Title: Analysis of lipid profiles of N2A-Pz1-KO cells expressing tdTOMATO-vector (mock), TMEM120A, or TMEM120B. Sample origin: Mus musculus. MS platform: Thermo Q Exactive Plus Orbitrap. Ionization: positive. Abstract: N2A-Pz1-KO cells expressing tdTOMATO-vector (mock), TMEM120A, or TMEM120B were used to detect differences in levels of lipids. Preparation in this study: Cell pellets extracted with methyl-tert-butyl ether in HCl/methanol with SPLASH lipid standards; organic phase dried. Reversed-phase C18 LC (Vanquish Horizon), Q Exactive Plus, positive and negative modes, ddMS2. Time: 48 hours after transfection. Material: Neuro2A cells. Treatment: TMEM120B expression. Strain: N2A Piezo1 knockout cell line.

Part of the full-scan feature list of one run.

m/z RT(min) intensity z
668.4491 10.02 1.2e5 1
579.4258 10.02 1.2e5 2
818.6190 10.02 1.1e5 1
412.1748 10.02 9.1e4 -
558.3526 10.03 1.3e5 -
374.2896 10.03 8.5e4 -
325.3208 10.04 3.9e5 1
333.2994 10.04 1.2e5 -
652.4546 10.04 1.0e5 1
540.4463 10.05 5.4e5 1
498.2764 10.05 2.8e5 1
512.2918 10.05 2.7e5 -
428.1981 10.05 9.0e4 -
350.3259 10.06 2.9e5 -
454.3885 10.06 1.7e5 1
420.4042 10.06 1.2e5 -
318.2189 10.06 7.4e4 -
604.3941 10.06 1.8e5 1
420.3314 10.07 1.7e5 -
774.5926 10.08 1.5e5 1
557.4126 10.08 1.0e5 2
351.3294 10.08 6.9e4 -
317.2682 10.10 1.0e5 -
334.2946 10.10 8.5e4 -
337.2709 10.11 1.5e5 1
681.3600 10.11 1.0e5 -
339.2501 10.12 1.4e5 1
464.3132 10.12 1.1e5 -
699.3704 10.12 7.4e4 1
411.1714 10.12 3.2e5 -
427.3025 10.12 3.0e5 -
550.2875 10.12 2.3e5 1
513.2952 10.13 1.0e5 -
422.3470 10.14 2.1e5 1
467.3321 10.14 1.9e5 -
405.3205 10.14 1.3e5 1
535.3997 10.14 9.4e4 2
731.5699 10.14 8.3e4 -
488.3107 10.16 9.5e4 1
496.4203 10.17 5.7e5 1
696.3777 10.17 7.8e4 1
730.5664 10.18 1.9e5 -
697.3618 10.18 1.9e5 -
697.3372 10.18 1.6e5 1
668.3467 10.18 1.5e5 1
596.3553 10.18 1.1e5 -
674.4616 10.18 1.0e5 -
319.2627 10.18 8.5e4 -
513.3866 10.18 8.1e4 2
466.3287 10.19 6.7e5 -
710.3936 10.19 1.8e5 1
675.2603 10.19 1.8e5 1
425.2656 10.19 1.7e5 1
315.2525 10.19 1.0e5 -
322.2709 10.19 6.9e4 -
494.3236 10.19 4.7e5 1
300.2892 10.20 1.1e5 -
401.2656 10.21 5.6e5 1
379.2837 10.21 2.7e5 1
680.4488 10.21 1.7e5 1
698.3653 10.21 7.9e4 -
396.3103 10.22 6.7e5 1
420.3103 10.22 2.1e5 1
622.4070 10.22 1.1e5 -
309.2754 10.23 1.3e5 1
372.3103 10.24 2.6e5 -
425.3020 10.24 2.3e5 1
337.2729 10.24 9.4e4 -
686.5402 10.25 2.6e5 1
424.3416 10.25 7.2e4 -
427.3889 10.25 1.2e5 1
452.3940 10.26 4.6e5 -
556.3391 10.26 3.1e5 1
377.2656 10.26 2.3e5 1
411.3074 10.26 1.3e5 1
554.3439 10.26 1.0e5 1
496.3757 10.27 2.9e5 -
406.3521 10.27 8.3e4 -
400.3780 10.27 8.0e4 -
311.2548 10.28 1.5e5 -
628.3553 10.28 1.3e5 -
631.3296 10.28 1.2e5 1
566.3444 10.28 1.0e5 -
636.4590 10.29 3.2e5 1
453.3975 10.29 1.3e5 -
355.2838 10.29 1.1e5 -
636.4228 10.29 9.9e4 1
307.2264 10.30 2.2e5 1
562.3262 10.30 1.3e5 1
497.3792 10.30 7.9e4 -
335.2549 10.31 7.3e4 -
574.3859 10.32 1.7e5 1
643.5174 10.32 1.2e5 1
640.4537 10.32 7.5e4 -
371.3990 10.32 1.1e5 -
805.2857 10.32 8.4e4 -
354.3360 10.33 7.7e4 -
604.3106 10.33 7.2e4 -
330.2997 10.34 1.4e5 1
357.3833 10.34 1.3e5 -
642.5141 10.35 3.1e5 -
798.5116 10.35 1.2e5 -
662.4015 10.35 7.7e4 -
353.2293 10.36 3.2e5 1
583.3844 10.36 1.0e5 1
408.3314 10.36 8.3e4 -
301.3208 10.37 9.8e4 -
536.4665 10.37 6.9e4 -
580.3601 10.38 2.8e5 1
408.3677 10.38 3.5e5 1
399.3075 10.38 7.1e4 -
305.2471 10.39 1.6e5 1
682.4644 10.40 2.5e5 1
694.4643 10.40 1.8e5 -
708.4801 10.40 1.1e5 1
706.4645 10.40 7.6e4 -
326.3048 10.41 1.2e5 -
876.6603 10.41 7.9e4 -
606.3755 10.41 7.5e4 -
522.4514 10.41 7.0e4 -
718.4619 10.42 2.1e5 1
526.2872 10.42 1.4e5 -
520.3396 10.42 1.2e5 -
394.3441 10.42 7.5e4 -
598.4880 10.43 3.6e5 1
664.4538 10.43 1.4e5 1
695.4677 10.43 7.2e4 -
554.3209 10.44 1.7e5 1
662.4745 10.44 1.1e5 1
506.3839 10.44 7.0e4 -
573.3713 10.44 5.3e5 -
662.4381 10.44 8.7e4 1
344.2613 10.45 1.9e5 1
435.3463 10.45 1.2e5 1
832.6343 10.45 9.3e4 -
367.3202 10.46 1.1e5 -
427.2814 10.47 1.2e5 1
690.4691 10.47 1.2e5 1
747.5330 10.47 9.1e4 2
422.3259 10.49 1.7e5 -
574.3742 10.49 9.3e4 -
427.3025 10.50 3.4e5 1
620.3914 10.50 1.1e5 -
482.4045 10.51 1.8e5 -
465.3781 10.51 1.7e5 -
332.3153 10.51 1.2e5 -
725.5198 10.51 1.2e5 2
621.3097 10.51 1.1e5 1
434.4198 10.51 8.4e4 -
487.3599 10.52 4.7e5 1
554.4619 10.52 4.4e5 1
405.3205 10.52 1.4e5 1
788.6080 10.53 9.6e4 1
704.0085 10.54 1.5e5 2
325.2133 10.55 1.7e5 1
444.2738 10.55 1.5e5 -
320.2579 10.56 4.2e5 1
337.2706 10.56 2.4e5 1
374.3068 10.57 1.2e5 -
379.2619 10.57 1.7e5 1
744.4776 10.57 1.1e5 1
376.3052 10.57 7.8e4 -
531.3246 10.58 4.2e5 -
327.3365 10.58 3.5e5 1
703.5068 10.58 1.7e5 -
301.2132 10.58 1.2e5 -
342.3112 10.58 6.9e4 -
376.3416 10.59 2.5e5 -
369.2396 10.59 1.5e5 -
744.5821 10.59 1.2e5 -
315.2889 10.60 1.6e5 -
722.4957 10.61 6.8e5 1
511.4390 10.61 1.2e5 1
553.3064 10.61 9.2e4 -
511.3479 10.61 6.9e4 -
678.4695 10.62 4.8e5 1
681.4937 10.62 2.0e5 2
349.2369 10.62 7.2e4 -
510.4354 10.63 4.2e5 -
654.3677 10.63 1.1e5 1
724.4458 10.63 8.9e4 1
558.3547 10.64 2.0e5 1
659.4806 10.64 2.0e5 2
738.4611 10.64 1.0e5 1
552.3030 10.66 3.5e5 -
700.5559 10.66 1.4e5 1
532.3277 10.66 7.3e4 -
314.3048 10.69 2.0e5 1
453.3180 10.69 8.5e4 1
637.4675 10.70 2.5e5 2
320.3154 10.70 1.3e5 1
303.2889 10.73 1.7e5 -
538.3860 10.74 1.8e5 1
325.2706 10.74 9.2e4 -
456.4042 10.74 7.6e4 1
598.3835 10.74 7.0e4 1
576.4016 10.75 3.5e5 1
398.3259 10.75 2.6e5 -
403.2813 10.75 2.3e5 1
606.4097 10.75 1.7e5 1
365.3466 10.75 7.3e4 -
401.3408 10.76 1.6e5 -
358.3097 10.76 1.6e5 -
381.2994 10.76 1.1e5 1
386.3252 10.76 5.7e5 1
466.4096 10.76 3.4e5 1
331.2238 10.76 2.4e5 1
402.3572 10.76 2.2e5 -
309.2786 10.76 7.3e4 -
615.4544 10.77 2.1e5 2
656.5298 10.77 1.5e5 1
347.2187 10.77 9.8e4 -
395.2553 10.77 9.7e4 -
400.3224 10.77 9.0e4 -
346.3319 10.77 9.0e4 -
339.2889 10.78 5.9e5 1
381.3698 10.78 4.7e5 1
417.3356 10.78 2.3e5 -
307.2263 10.78 1.3e5 1
364.3431 10.79 3.4e5 -
593.4413 10.79 2.9e5 -
710.4959 10.79 1.2e5 1
662.4018 10.79 1.1e5 1
526.4460 10.79 1.1e5 1
582.5084 10.80 3.0e5 1
449.3616 10.80 2.7e5 1
467.3320 10.80 7.8e4 -
308.2340 10.81 1.8e5 -
503.3702 10.81 7.8e4 -
375.3293 10.82 4.9e5 -
439.3195 10.82 4.6e5 1
399.3255 10.82 9.2e4 -
477.3931 10.82 8.7e4 -
478.4460 10.83 5.4e5 1
568.4928 10.83 4.3e5 1
466.3287 10.83 3.2e5 -
492.4616 10.83 2.9e5 1
457.3293 10.83 2.4e5 1
434.3639 10.83 2.1e5 1
504.4423 10.83 1.8e5 1
464.4303 10.83 1.1e5 1
557.3401 10.83 8.7e4 -
668.4853 10.83 7.0e4 -
368.4245 10.83 3.1e5 1
429.2971 10.83 2.1e5 -
452.3733 10.83 1.0e5 -
450.4146 10.83 8.8e4 1
594.4445 10.83 7.7e4 -
422.3832 10.85 3.8e5 1
490.3263 10.85 2.7e5 1
556.3367 10.85 2.4e5 -
612.5037 10.85 1.7e5 1
438.3230 10.85 1.3e5 -
682.5008 10.86 4.5e5 1
571.4283 10.86 2.4e5 2
704.4845 10.86 1.6e5 -
462.3952 10.86 9.3e4 1
512.3081 10.86 7.9e4 -
536.4068 10.87 1.2e5 1
360.3466 10.87 7.8e4 -
578.3185 10.87 7.4e4 -
564.4015 10.87 7.3e4 1
518.4574 10.87 7.2e4 1
448.3625 10.89 1.8e5 -
518.4411 10.89 6.9e4 1
441.3333 10.90 2.3e5 1
1080.7971 10.90 6.9e4 -
436.3781 10.91 3.5e5 -
549.4153 10.91 2.1e5 2
383.3302 10.92 9.6e4 -
506.4564 10.92 8.8e4 1
487.4463 10.93 6.6e5 -
474.4341 10.93 2.7e5 1
424.3415 10.93 9.2e4 -
323.2941 10.93 7.7e4 1
395.2762 10.94 7.0e4 -
554.3390 10.95 1.2e5 1
464.4093 10.95 8.8e4 1
402.3209 10.95 3.3e5 -
540.3232 10.95 1.3e5 1
568.4777 10.96 1.4e5 -
437.3813 10.97 8.9e4 -
385.2941 10.97 8.5e4 1
504.4616 10.98 9.3e4 1
1036.7709 10.98 9.2e4 1
403.3243 10.98 7.5e4 -
706.5012 10.98 7.2e4 -
407.2764 10.99 2.5e5 -
527.4023 10.99 1.8e5 2
746.4933 10.99 1.6e5 -
453.2182 10.99 1.1e5 1
386.3986 10.99 9.9e4 1
373.2109 10.99 9.1e4 -
355.2837 10.99 8.7e4 -
378.3572 11.00 1.8e5 -
367.2029 11.00 1.2e5 1
664.4538 11.00 8.5e4 -
708.5167 11.01 1.2e5 1
417.3568 11.02 6.6e5 1
462.4146 11.02 2.0e5 1
465.3352 11.02 1.2e5 1
992.7445 11.03 1.1e5 1
326.2141 11.03 1.0e5 -
374.3049 11.03 8.1e4 -
582.3759 11.05 1.7e5 1
505.3892 11.05 1.3e5 2
433.3518 11.05 9.6e4 -
303.2289 11.06 3.7e5 1
524.4516 11.06 1.5e5 1
664.4903 11.06 1.1e5 -
325.2109 11.07 5.1e5 -
323.2769 11.07 4.3e5 -
349.2106 11.07 2.0e5 -
328.3205 11.08 2.9e5 1
343.2029 11.08 1.1e5 1
407.2139 11.08 9.7e4 -
319.2238 11.08 7.2e4 -
708.4800 11.09 2.1e5 1
948.7182 11.10 1.3e5 1
300.2893 11.10 1.2e5 -
305.2443 11.11 1.2e5 1
483.3760 11.11 1.1e5 2
608.3915 11.12 1.4e5 -
405.2969 11.14 2.2e5 -
574.3836 11.15 1.8e5 1
718.5006 11.15 4.2e5 1
750.5269 11.15 3.9e5 1
383.3149 11.15 1.1e5 -
364.2862 11.15 7.0e4 -
431.3837 11.16 5.5e5 1
400.3416 11.16 2.6e5 1
441.3718 11.16 6.9e4 -
560.3703 11.17 1.0e5 1
411.3074 11.18 6.7e5 1
362.3621 11.18 5.9e5 1
365.2827 11.18 3.0e5 1
353.3043 11.18 2.3e5 1
480.4252 11.18 1.7e5 1
904.6919 11.18 1.5e5 -
348.3465 11.18 1.5e5 -
360.3274 11.19 2.5e5 1
488.4497 11.19 2.1e5 -
383.2932 11.19 1.8e5 -
378.3379 11.19 7.2e4 -
655.5838 11.20 5.0e5 1
355.2602 11.20 2.4e5 -
459.4149 11.20 1.5e5 1
377.3365 11.20 8.7e4 -
905.6952 11.21 9.8e4 -
562.3497 11.21 7.9e4 -
622.5737 11.24 2.1e5 1
405.3568 11.24 9.0e4 -
860.6656 11.25 1.8e5 1
329.3521 11.26 3.2e5 1
510.3549 11.26 2.3e5 1
427.3388 11.27 2.2e5 1
483.3463 11.27 1.3e5 -
371.3990 11.27 7.6e4 -
375.2264 11.28 6.9e4 -
616.3964 11.29 9.8e4 -
816.6394 11.32 2.6e5 1
400.4143 11.32 7.2e4 -
351.3226 11.33 1.6e5 1
455.3336 11.34 1.9e5 1
600.3992 11.34 1.6e5 1
500.3855 11.34 7.2e4 -
353.2445 11.34 6.1e5 1
972.4715 11.34 1.1e5 1
332.3154 11.35 8.2e4 -
432.3676 11.36 1.5e5 1
735.4990 11.36 1.0e5 -
376.3053 11.36 8.9e4 -
388.3778 11.37 3.4e5 1
756.4776 11.37 6.9e4 1
372.2924 11.38 2.8e5 1
383.3624 11.38 2.1e5 -
776.5794 11.38 1.1e5 1
383.3513 11.38 9.4e4 -
414.3743 11.38 9.1e4 -
409.2367 11.38 8.0e4 -
386.3429 11.39 4.8e5 1
391.2982 11.39 3.4e5 -
375.1561 11.39 3.0e5 1
734.4956 11.39 2.4e5 -
401.3731 11.39 2.3e5 1
458.3985 11.39 2.2e5 1
409.3102 11.39 1.8e5 1
450.3782 11.39 1.7e5 1
902.3934 11.39 1.7e5 1
885.3664 11.39 1.5e5 1
355.3677 11.39 1.3e5 -
772.5088 11.39 1.2e5 1
907.3485 11.39 1.1e5 1
433.3514 11.39 1.0e5 -
372.3466 11.39 8.9e4 -
437.3230 11.39 8.2e4 -
345.2179 11.39 7.3e4 -
390.3019 11.39 7.0e4 -
334.3104 11.39 6.8e4 -
324.2892 11.40 3.1e5 -
